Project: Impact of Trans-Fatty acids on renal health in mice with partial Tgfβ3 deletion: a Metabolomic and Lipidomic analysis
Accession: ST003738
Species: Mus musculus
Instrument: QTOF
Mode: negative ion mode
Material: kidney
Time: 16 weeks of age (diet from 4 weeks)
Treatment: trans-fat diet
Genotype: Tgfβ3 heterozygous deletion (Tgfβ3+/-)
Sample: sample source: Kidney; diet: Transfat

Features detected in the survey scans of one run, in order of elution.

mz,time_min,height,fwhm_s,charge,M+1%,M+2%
97.946,23.01,1.0e3,57,-,-,-
236.950,23.03,1.2e3,44,-,-,-
674.957,23.04,1.5e3,109,-,-,-
200.986,23.04,1.1e3,14,-,-,-
308.907,23.04,9.5e2,39,-,-,-
188.947,23.06,1.5e3,22,-,-,-
181.926,23.06,9.8e2,21,-,-,-
217.952,23.06,9.6e2,8,-,-,-
521.991,23.08,1.1e3,36,-,-,-
458.863,23.09,1.1e3,14,-,-,-
151.892,23.09,1.1e3,12,-,-,-
472.969,23.09,9.9e2,42,-,-,-
336.867,23.13,1.7e3,13,-,-,-
365.889,23.13,1.2e3,33,-,-,-
756.957,23.13,1.1e3,63,-,-,-
113.942,23.14,1.0e3,12,-,-,-
128.997,23.16,9.7e2,14,-,-,-
257.920,23.19,1.3e3,137,-,-,-
310.861,23.19,1.1e3,29,-,-,-
296.990,23.23,1.5e3,193,-,-,-
269.131,23.23,1.0e3,17,-,-,-
530.866,23.24,1.1e3,90,-,-,-
624.799,23.24,1.1e3,10,-,-,-
254.935,23.26,2.3e3,104,-,-,-
222.950,23.26,1.4e3,276,-,-,-
806.973,23.26,1.1e3,226,-,-,-
134.988,23.26,9.9e2,22,-,-,-
305.866,23.28,1.2e3,16,-,-,-
607.039,23.28,1.0e3,70,-,-,-
262.912,23.28,1.0e3,16,-,-,-
233.945,23.28,9.8e2,31,-,-,-
88.934,23.28,9.5e2,18,-,-,-
98.939,23.29,1.7e3,448,-,-,-
342.852,23.29,1.2e3,193,-,-,-
162.933,23.29,9.9e2,45,-,-,-
336.870,23.31,1.5e3,17,-,-,-
473.285,23.33,1.1e3,35,-,-,-
148.953,23.34,1.0e3,5,-,-,-
281.951,23.34,9.7e2,9,-,-,-
533.020,23.36,1.1e3,82,-,-,-
